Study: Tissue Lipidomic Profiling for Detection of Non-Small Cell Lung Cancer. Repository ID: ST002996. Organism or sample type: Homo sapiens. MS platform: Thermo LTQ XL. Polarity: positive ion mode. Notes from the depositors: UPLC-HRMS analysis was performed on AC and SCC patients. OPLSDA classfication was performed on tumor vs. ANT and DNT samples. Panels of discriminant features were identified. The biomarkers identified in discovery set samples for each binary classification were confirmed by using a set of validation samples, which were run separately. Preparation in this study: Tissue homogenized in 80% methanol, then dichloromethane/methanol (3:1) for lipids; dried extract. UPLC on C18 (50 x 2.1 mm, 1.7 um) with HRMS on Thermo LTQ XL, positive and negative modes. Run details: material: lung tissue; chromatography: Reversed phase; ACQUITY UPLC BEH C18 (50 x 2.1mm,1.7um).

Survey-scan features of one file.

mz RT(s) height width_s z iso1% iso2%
1136.7889 821 9.4e6 12 1 76 -
828.6714 822 2.3e7 7 1 53 -
904.7474 822 1.2e7 9 1 64 -
931.7664 822 9.9e6 14 - - -
747.5970 824 1.5e7 7 1 77 -
902.7324 824 1.0e7 7 1 52 -
844.6671 824 9.2e6 8 1 71 -
810.6251 824 6.2e6 10 - - -
841.7034 825 9.1e7 9 1 51 15
928.7470 825 9.5e6 32 - - -
648.6195 826 1.4e8 17 1 47 13
630.6091 826 7.8e7 15 1 53 12
815.6883 827 1.5e9 15 1 53 15
184.0707 827 4.3e7 18 - - -
819.6995 827 8.0e6 11 - - -
124.9977 827 6.2e6 8 - - -
622.6044 831 4.0e7 13 1 47 13
604.5939 831 2.6e7 12 1 38 -
837.6696 831 7.5e6 20 - - -
870.6818 833 6.5e6 19 - - -
871.6863 833 6.3e6 18 - - -
802.6209 835 1.1e7 9 1 61 -
874.6419 839 3.1e7 17 - - -
812.6880 839 2.1e7 11 - - -
910.7371 839 6.6e6 25 - - -
650.6361 840 2.0e7 11 1 49 -
367.3317 840 1.1e7 17 1 29 -
818.7068 841 7.1e7 14 1 25 -
624.6213 841 6.5e6 10 - - -
906.2480 841 6.0e6 9 - - -
369.3472 842 4.7e7 14 1 33 -
295.2233 842 2.5e7 10 1 20 -
277.2130 842 2.0e7 10 1 22 -
875.6451 842 1.8e7 17 1 38 -
829.7061 844 7.4e7 11 1 46 10
856.7050 844 1.7e7 15 1 60 -
636.6218 845 2.5e7 10 1 43 13
880.7037 845 1.8e7 11 1 50 -
663.5636 845 1.4e7 15 1 64 -
804.6741 845 1.3e7 10 1 59 -
618.6115 845 1.2e7 9 1 64 -
906.7635 845 1.1e7 15 1 52 -
831.6902 845 6.7e6 16 1 73 -
929.7514 845 5.9e6 10 - - -
932.7793 848 2.5e7 14 1 53 19
904.7496 848 1.3e7 17 1 64 -
930.7646 849 2.7e7 18 1 65 -
786.6280 849 5.5e6 9 - - -
879.7341 851 6.1e6 23 - - -
812.6453 852 1.1e7 14 - - -
634.6426 852 8.5e6 8 1 60 -
846.6858 853 9.1e6 9 - - -
913.7585 853 6.7e6 15 - - -
895.7284 853 6.0e6 11 - - -
872.7008 854 1.2e7 9 1 60 -
887.7428 856 8.9e6 11 - - -
843.7221 858 4.9e7 12 1 53 21
912.7553 858 1.5e7 17 - - -
886.7399 858 9.5e6 17 - - -
650.6375 859 2.6e8 10 1 45 13
632.6270 859 1.5e8 9 1 43 -
676.6525 860 1.1e7 11 - - -
830.6540 861 1.2e7 7 1 72 -
653.6582 868 1.3e7 8 1 22 -
881.7514 868 9.0e6 15 1 56 -
570.5566 868 6.5e6 8 - - -
916.7877 869 1.3e7 33 1 67 -
890.7712 871 9.4e6 18 1 57 -
897.7466 871 7.3e6 16 1 55 -
832.7078 871 6.9e6 12 1 75 -
858.7234 871 6.4e6 8 1 59 -
872.7354 871 5.5e6 6 - - -
664.6549 872 1.1e7 10 1 37 -
914.7734 875 2.3e7 18 1 62 -
888.7576 875 1.1e7 17 1 74 -
646.6449 875 5.9e6 10 - - -
577.5147 876 6.0e6 10 - - -
339.2871 878 1.2e7 9 - - -
636.6605 879 6.3e6 7 1 50 -
1156.8779 879 5.9e6 9 - - -
764.6710 880 1.1e7 8 1 53 -
738.6545 880 6.2e6 9 - - -
603.5298 880 6.1e6 12 - - -
584.5726 882 6.1e6 15 1 35 -
678.6706 885 8.6e6 11 - - -
990.7802 886 5.6e6 9 1 67 -
1172.8892 889 5.0e7 11 1 77 26
880.7105 891 1.0e8 8 1 68 23
863.6840 891 4.0e7 8 1 67 22
197.0794 891 1.6e7 7 - - -
747.6014 891 6.3e6 14 1 71 -
894.7482 892 1.7e7 10 1 59 -
598.5874 892 8.6e6 12 1 55 -
1149.8924 893 6.8e6 8 1 76 -
599.4995 901 6.3e7 22 1 43 -
766.6867 902 6.0e6 10 - - -
792.7020 903 9.2e6 11 1 42 -
818.7167 904 9.1e6 7 - - -
844.7324 907 2.1e7 10 1 60 -
896.7632 908 5.8e7 8 1 67 -
